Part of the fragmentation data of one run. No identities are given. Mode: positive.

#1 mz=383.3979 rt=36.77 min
M/Z: 211.237 253.145 269.255 271.266 285.299 295.225 309.211 323.290 324.383 327.327 338.363 355.275 365.318 366.329
Int.: 4 10 5 10 14 7 5 24 22 21 11 68 100 14

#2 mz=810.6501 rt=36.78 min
M/Z: 110.020 120.965 184.072 207.997 227.199 272.872 338.340 339.288 361.189 417.254 603.531 611.117 625.515 630.216
Int.: 4 16 78 100 4 3 5 5 5 4 24 3 24 3

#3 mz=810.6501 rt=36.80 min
M/Z: 208.059 338.318 361.173 417.246 473.334 603.651 625.669 723.470 792.610
Int.: 5 3 4 12 100 4 29 6 4

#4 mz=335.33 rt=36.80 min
M/Z: 95.085 97.064 97.100 109.100 111.116 121.100 123.116 125.095 137.132 149.132 167.142 191.178 317.318 335.329
Int.: 7 5 8 13 7 6 15 7 6 5 10 7 7 100

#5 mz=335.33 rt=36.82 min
M/Z: 95.102 107.014 109.130 125.124 135.148 165.161 167.169 177.205 179.188 251.299 277.205 291.338 317.322 318.033
Int.: 11 5 19 6 7 9 25 17 11 5 7 8 100 7

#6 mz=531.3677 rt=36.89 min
M/Z: 139.066 325.273 391.461 393.240 401.364 403.279 417.332 457.447 459.394 473.566 475.275 486.277 513.456 514.286
Int.: 7 6 10 8 9 14 9 14 12 10 94 33 100 17

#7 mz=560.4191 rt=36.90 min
M/Z: 448.091 473.265 476.278 497.409 499.444 501.668 502.533 504.389 514.469 515.463 525.372 541.680 542.458 543.326
Int.: 7 100 29 10 8 9 10 14 8 12 17 19 75 45

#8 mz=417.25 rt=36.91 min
M/Z: 305.129 361.191 417.254
Int.: 15 100 15

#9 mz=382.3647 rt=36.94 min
M/Z: 98.107 270.325 282.355 284.285 298.315 308.364 323.346 324.402 325.348 337.400 352.398 354.365 364.344 365.302
Int.: 5 6 3 21 3 6 32 4 3 5 5 100 85 12

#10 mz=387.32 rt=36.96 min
M/Z: 173.191 201.138 202.181 219.159 303.262 329.318 331.155 369.349 370.363
Int.: 8 100 7 10 3 4 7 23 69

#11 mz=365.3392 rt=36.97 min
M/Z: 95.085 97.100 109.100 113.059 123.080 123.116 137.096 137.132 151.111 151.147 155.106 165.163 347.329 365.339
Int.: 54 31 84 100 36 92 39 82 35 68 43 34 38 64

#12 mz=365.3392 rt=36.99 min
M/Z: 169.139 183.131 197.160 211.141 225.174 239.220 253.216 267.206 281.259 291.364 295.282 309.263 319.367 347.339
Int.: 11 12 18 17 22 23 18 22 31 13 17 16 38 100

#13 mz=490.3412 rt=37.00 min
M/Z: 96.864 264.705 287.356 321.124 322.127 336.359 377.186 378.189 396.907 410.474 414.428 434.252
Int.: 3 4 4 13 20 9 42 100 5 4 5 33

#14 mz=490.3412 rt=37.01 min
M/Z: 378.254 433.276 434.243 455.393 472.461 473.322
Int.: 11 16 100 3 20 15

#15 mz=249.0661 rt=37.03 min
M/Z: 99.136 123.157 132.145 137.183 149.133 161.141 175.145 179.211 193.108 203.241 207.181 221.182 231.212 232.211
Int.: 9 28 19 15 37 16 9 22 15 21 25 10 100 11

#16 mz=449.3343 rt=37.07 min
M/Z: 137.148 142.081 268.297 277.172 305.287 371.247 389.457 391.434 393.211 407.308 413.445 430.826 431.433 432.358
Int.: 4 4 7 4 5 8 6 9 7 3 11 8 100 12

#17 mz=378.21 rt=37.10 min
M/Z: 98.109 113.103 115.135 123.113 137.135 141.143 157.136 248.254 308.303 315.262 321.355 322.258 360.321 361.311
Int.: 9 18 16 9 13 9 8 10 9 14 11 35 100 38

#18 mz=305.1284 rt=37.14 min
M/Z: 249.083 287.321
Int.: 100 6

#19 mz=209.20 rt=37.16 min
M/Z: 121.137 135.168 139.137 148.976 151.159 163.128 167.017 191.054
Int.: 3 4 6 94 5 7 59 100

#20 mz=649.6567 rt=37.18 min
M/Z: 184.011 312.347 321.354 338.371 339.839 589.636 593.453 631.593 632.666
Int.: 6 100 3 44 4 4 4 11 5

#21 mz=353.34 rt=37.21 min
M/Z: 95.085 97.100 109.101 111.116 121.101 123.116 125.132 135.116 137.132 149.132 151.147 191.178 295.299 335.329
Int.: 56 70 100 64 35 80 25 31 51 59 44 32 26 58

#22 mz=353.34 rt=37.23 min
M/Z: 109.138 137.139 143.152 177.161 193.209 199.186 205.221 209.249 239.236 303.244 311.341 317.383 335.321 336.337
Int.: 7 7 4 5 6 4 5 4 4 4 4 16 100 9

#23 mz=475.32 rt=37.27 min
M/Z: 109.101 123.117 306.131 361.190 362.194 363.197 418.257 419.260 475.323
Int.: 3 3 4 8 57 88 31 100 34

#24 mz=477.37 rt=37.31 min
M/Z: 109.096 151.160 193.235 300.322 389.464 417.344 419.451 420.393 421.271 431.501 435.482 441.478 459.454 460.458
Int.: 6 9 3 10 3 6 5 10 17 3 4 9 100 18

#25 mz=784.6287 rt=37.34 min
M/Z: 109.099 120.965 124.999 184.072 207.997 305.127 312.324 361.191 365.722 417.253 465.172 577.515 652.688 656.126
Int.: 4 21 5 84 52 11 7 100 3 32 3 6 4 4

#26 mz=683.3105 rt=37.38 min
M/Z: 665.430 666.316
Int.: 11 100

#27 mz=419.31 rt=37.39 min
M/Z: 149.023 306.131 307.136 362.194 363.197
Int.: 100 3 3 7 16

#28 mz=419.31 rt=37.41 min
M/Z: 71.096 85.105 113.121 127.095 141.098 149.031 261.100 275.050 289.120 293.134 307.154 362.241 363.217 401.339
Int.: 10 23 11 64 13 14 20 100 17 25 6 5 18 13

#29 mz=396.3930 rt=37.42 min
M/Z: 268.276 284.276 310.201 321.705 338.346 341.297 350.369 352.403 354.396 360.396 364.401 368.394 378.402 379.399
Int.: 11 8 8 6 6 7 8 10 21 21 10 29 100 29

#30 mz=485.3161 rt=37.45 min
M/Z: 373.191 429.253 485.315
Int.: 13 100 15

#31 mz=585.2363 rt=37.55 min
M/Z: 211.152 339.970 441.323 475.228 529.421 566.511 567.570 568.224
Int.: 23 17 3 5 6 7 31 100

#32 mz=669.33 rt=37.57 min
M/Z: 277.345 295.280 340.036 386.391 509.546 608.469 609.803 610.630 611.493 613.580 624.523 651.331 652.279 661.319
Int.: 9 73 24 6 6 6 10 14 11 6 6 48 100 9

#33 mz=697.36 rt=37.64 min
M/Z: 323.328 339.984 478.452 599.576 609.547 637.554 638.590 639.600 651.595 652.525 662.047 679.468 680.350 688.931
Int.: 62 20 10 19 10 30 16 11 10 13 9 55 100 13

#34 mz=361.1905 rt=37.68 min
M/Z: 249.066 305.129 361.191
Int.: 21 83 100

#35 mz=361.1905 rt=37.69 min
M/Z: 175.168 249.162 305.116
Int.: 4 3 100

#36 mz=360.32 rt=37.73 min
M/Z: 114.896 249.066 305.129 360.322
Int.: 1 2 11 100

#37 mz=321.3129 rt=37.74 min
M/Z: 95.085 97.101 109.101 111.080 111.116 121.101 123.116 125.132 135.116 137.132 149.132 163.147 303.303 321.314
Int.: 8 11 7 2 7 4 5 2 5 3 4 3 19 100

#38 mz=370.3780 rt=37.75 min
M/Z: 97.101 106.085 284.329 310.306 310.345 314.186 314.339 324.324 325.328 328.357 340.356 352.356
Int.: 4 4 6 3 13 13 4 19 32 3 5 100

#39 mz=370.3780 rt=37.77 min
M/Z: 296.291 310.354 314.285 324.349 326.213 328.384 352.403 353.326 355.108
Int.: 8 4 9 4 3 3 100 15 3

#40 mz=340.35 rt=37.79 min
M/Z: 270.294 303.339 304.343 305.302 322.332 323.336
Int.: 3 4 6 43 11 100

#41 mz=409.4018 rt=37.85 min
M/Z: 95.085 97.100 109.101 111.116 123.116 125.132 137.132 149.132 151.148 163.147 165.163 179.178 191.179 391.393
Int.: 58 61 100 60 92 33 48 20 59 16 38 15 22 16

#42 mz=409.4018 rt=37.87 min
M/Z: 109.123 111.087 123.114 125.145 137.095 139.182 151.148 165.158 193.206 207.162 225.258 373.359 391.354 392.419
Int.: 11 6 14 7 7 5 18 11 8 6 5 16 100 5

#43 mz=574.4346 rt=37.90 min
M/Z: 283.136 284.275 427.388 455.484 473.434 516.436 517.445 518.734 538.592 539.405 555.695 556.527 557.398 565.741
Int.: 16 10 12 10 21 42 13 70 14 25 31 100 54 16

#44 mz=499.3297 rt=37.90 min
M/Z: 387.206 443.269 499.331
Int.: 18 100 15

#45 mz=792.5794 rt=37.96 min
M/Z: 184.073 199.169 227.200 255.231
Int.: 5 12 100 13

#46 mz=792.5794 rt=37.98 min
M/Z: 199.152 227.162 228.228 255.238 487.391 606.670 607.612 651.658 774.751 775.646
Int.: 12 100 4 17 4 4 29 5 14 36

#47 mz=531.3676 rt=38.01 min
M/Z: 230.210 255.213 373.167 409.363 420.371 471.163 473.355 475.364 485.165 495.522 496.599 513.463 514.431 523.076
Int.: 9 13 10 10 11 9 9 65 9 11 17 100 12 9

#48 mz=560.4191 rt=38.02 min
M/Z: 388.389 406.464 415.493 417.167 420.349 473.322 476.341 490.289 499.216 504.394 517.411 525.298 542.605 543.489
Int.: 3 4 4 5 3 100 5 4 8 13 7 4 27 6

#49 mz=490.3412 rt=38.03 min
M/Z: 377.204 378.204 432.716 433.469 434.231 448.379 455.293 472.495 473.383
Int.: 6 8 9 33 100 3 4 41 16

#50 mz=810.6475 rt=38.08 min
M/Z: 95.085 110.021 120.965 184.073 207.997 265.250 274.138 312.325 338.340 339.291 361.190 417.252 603.531 625.515
Int.: 5 4 15 75 100 5 3 6 9 5 7 9 30 23

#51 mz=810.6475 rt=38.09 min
M/Z: 417.312 473.308 499.368 625.535
Int.: 12 100 6 12

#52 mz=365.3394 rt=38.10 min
M/Z: 95.085 97.101 109.101 111.116 113.059 123.080 123.116 127.075 137.096 137.132 151.148 155.106 165.163 365.339
Int.: 64 34 100 31 77 26 94 27 28 71 55 32 30 53

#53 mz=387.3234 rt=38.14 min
M/Z: 173.095 177.090 201.126 219.137 331.144 387.324
Int.: 22 3 100 7 5 90

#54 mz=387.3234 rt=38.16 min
M/Z: 173.103 201.143 202.247 219.147 331.163 369.397 370.325
Int.: 9 100 4 10 9 11 13

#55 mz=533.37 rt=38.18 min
M/Z: 309.302 391.319 459.467 473.485 474.447 475.539 476.477 477.415 487.844 488.546 497.519 515.492 516.434 525.012
Int.: 5 5 17 100 64 18 6 10 6 12 5 94 24 8

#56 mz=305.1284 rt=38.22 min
M/Z: 249.067
Int.: 100

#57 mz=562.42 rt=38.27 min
M/Z: 329.063 406.744 467.160 475.325 476.362 503.469 504.534 506.444 507.352 527.389 530.470 544.462 545.531 553.701
Int.: 18 9 68 11 8 7 16 12 16 13 7 100 39 8

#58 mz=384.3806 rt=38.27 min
M/Z: 298.308 323.329 366.371 384.384
Int.: 5 100 14 25

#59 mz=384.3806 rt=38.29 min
M/Z: 146.040 323.351 324.291 338.416 366.416 367.363
Int.: 4 100 4 6 62 14

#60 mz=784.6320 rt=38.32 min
M/Z: 120.965 153.050 184.073 207.997 361.192 417.253 420.273 473.311 513.119 524.405 577.516 599.497 654.295 769.161
Int.: 12 3 85 100 37 37 3 9 3 4 25 12 4 3

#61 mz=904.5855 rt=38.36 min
M/Z: 287.036 566.036 611.607 649.475 713.605 812.881 813.684 817.504 818.574 819.969 845.638 869.435 886.812 887.770
Int.: 48 25 28 34 29 30 70 100 60 30 27 70 88 51

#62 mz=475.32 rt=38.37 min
M/Z: 109.101 123.116 361.192 362.195 363.197 418.256 419.260 475.324
Int.: 4 4 9 57 90 32 100 37

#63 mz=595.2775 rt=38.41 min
M/Z: 239.224 322.001 539.342 576.826 578.156
Int.: 24 24 19 6 100

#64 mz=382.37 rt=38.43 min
M/Z: 308.378 310.384 325.399 337.415 346.326 354.402 364.367 365.289
Int.: 8 13 9 6 3 100 67 11

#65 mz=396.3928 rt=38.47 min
M/Z: 236.914 267.315 282.303 284.247 298.289 323.366 337.380 338.370 350.360 354.350 360.396 368.382 378.345 379.367
Int.: 5 6 7 10 6 27 14 8 13 24 13 12 100 25

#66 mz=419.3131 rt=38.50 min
M/Z: 85.090 113.151 127.080 141.106 149.010 261.138 275.076 279.080 289.155 293.153 307.248 363.213 401.377 402.375
Int.: 21 5 68 6 20 12 100 3 8 37 4 5 20 3

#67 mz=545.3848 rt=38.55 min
M/Z: 432.398 433.331 471.325 482.427 487.528 488.330 489.309 499.482 500.363 501.306 509.563 513.469 527.444 528.461
Int.: 6 6 8 7 8 17 100 11 56 7 6 5 75 14

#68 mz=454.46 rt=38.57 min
M/Z: 123.135 165.207 239.217 267.282 268.336 300.357 391.354 394.344 408.450 409.452 419.428 422.510 437.398
Int.: 3 3 4 4 4 5 3 13 3 4 3 6 100

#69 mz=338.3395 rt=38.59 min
M/Z: 97.116 111.139 125.090 128.119 156.120 170.049 226.235 303.328 321.349
Int.: 4 5 4 4 6 4 5 52 100

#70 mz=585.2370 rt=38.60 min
M/Z: 211.165 339.995 566.796 568.139
Int.: 20 11 8 100

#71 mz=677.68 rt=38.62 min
M/Z: 109.101 133.087 184.072 185.077 207.119 210.940 227.197 283.259 285.055 360.444 363.271 388.716 390.437 395.267
Int.: 4 6 100 13 4 4 5 6 4 4 5 5 5 29

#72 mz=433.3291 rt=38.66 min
M/Z: 85.117 127.100 141.112 149.062 167.090 275.103 289.025 293.099 307.158 375.366 377.173 397.371 415.363 416.270
Int.: 35 50 45 12 14 52 45 67 56 10 100 8 44 11

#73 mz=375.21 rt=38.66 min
M/Z: 109.100 123.116 263.082 319.144 375.206
Int.: 2 2 5 40 100

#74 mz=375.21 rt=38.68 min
M/Z: 109.129 151.040 165.196 263.219 291.291 293.292 319.157 320.230 357.370 358.271
Int.: 4 4 7 5 4 4 100 16 18 8

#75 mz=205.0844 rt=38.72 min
M/Z: 94.925 121.101 135.116 148.180 149.131 157.984 205.085
Int.: 30 100 86 32 85 28 44

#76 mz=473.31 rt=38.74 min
M/Z: 305.128 361.191 417.253 473.315
Int.: 10 70 100 65

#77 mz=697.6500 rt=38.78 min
M/Z: 323.350 324.390 339.928 360.407 599.466 635.479 637.415 638.531 639.608 641.487 679.719 680.474 681.486 697.655
Int.: 89 17 28 37 23 24 24 52 22 22 80 100 22 95

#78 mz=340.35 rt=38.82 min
M/Z: 284.347 303.307 305.332 323.354
Int.: 4 3 45 100

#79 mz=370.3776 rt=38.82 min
M/Z: 95.084 97.101 106.085 284.331 310.310 314.186 314.343 324.325 325.328 340.356 342.371 352.356
Int.: 4 3 3 5 5 4 3 10 24 10 12 100

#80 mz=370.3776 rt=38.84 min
M/Z: 296.321 314.266 325.372 342.398 352.386 353.337 355.307
Int.: 4 5 9 7 100 14 4

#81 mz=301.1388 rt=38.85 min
M/Z: 147.897 162.797 197.042 238.126 240.231 274.111 282.314 301.139
Int.: 2 2 2 2 9 2 7 100

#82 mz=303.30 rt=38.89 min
M/Z: 95.113 109.110 121.135 135.101 137.100 149.148 163.163 177.195 205.197 207.234 219.183 221.249 233.228 247.266
Int.: 33 30 54 100 24 91 69 51 37 26 42 33 43 44

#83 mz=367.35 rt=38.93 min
M/Z: 153.199 170.994 205.226 213.207 227.204 255.224 269.324 293.340 297.372 309.342 311.174 331.387 349.354 350.320
Int.: 4 4 4 4 9 11 11 5 10 7 21 10 100 6

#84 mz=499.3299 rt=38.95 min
M/Z: 387.206 443.269 499.331
Int.: 24 100 11

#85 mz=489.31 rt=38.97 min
M/Z: 321.123 376.210 377.185 432.271 433.245 433.285
Int.: 13 8 100 4 40 6

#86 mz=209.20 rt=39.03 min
M/Z: 109.013 139.113 148.980 167.012 182.175 191.008
Int.: 4 8 84 52 7 100

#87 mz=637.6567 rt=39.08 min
M/Z: 326.357 458.328 459.436 563.448 580.361 581.349 582.324 619.522 620.613 629.245
Int.: 83 4 5 3 10 100 32 13 7 7

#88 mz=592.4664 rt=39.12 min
M/Z: 104.106 124.999 184.073 592.468
Int.: 100 9 40 14

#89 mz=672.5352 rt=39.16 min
M/Z: 363.259 475.427 476.487 500.398 501.417 560.441 561.439 612.550 613.501 655.519 657.559
Int.: 4 41 6 3 7 100 5 17 5 4 4

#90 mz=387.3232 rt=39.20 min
M/Z: 173.119 201.120 219.090 243.191 331.157 352.377 369.338 370.328
Int.: 10 100 10 3 7 3 9 11

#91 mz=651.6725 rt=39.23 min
M/Z: 483.190 539.253 595.315
Int.: 14 100 36

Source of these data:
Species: Homo sapiens
Acquired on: LTQ Orbitrap Velos
Preparation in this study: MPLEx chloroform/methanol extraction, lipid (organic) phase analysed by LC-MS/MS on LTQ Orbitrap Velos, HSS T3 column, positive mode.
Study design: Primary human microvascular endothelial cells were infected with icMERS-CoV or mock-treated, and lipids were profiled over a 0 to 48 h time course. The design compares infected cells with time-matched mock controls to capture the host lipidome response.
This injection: method: lipidomics, positive mode, HSS T3 column, LTQ Orbitrap Velos; extract: MPLEx chloroform phase (lipids); material: primary human microvascular endothelial cells; time: 12 h; treatment: mock infection
Dataset: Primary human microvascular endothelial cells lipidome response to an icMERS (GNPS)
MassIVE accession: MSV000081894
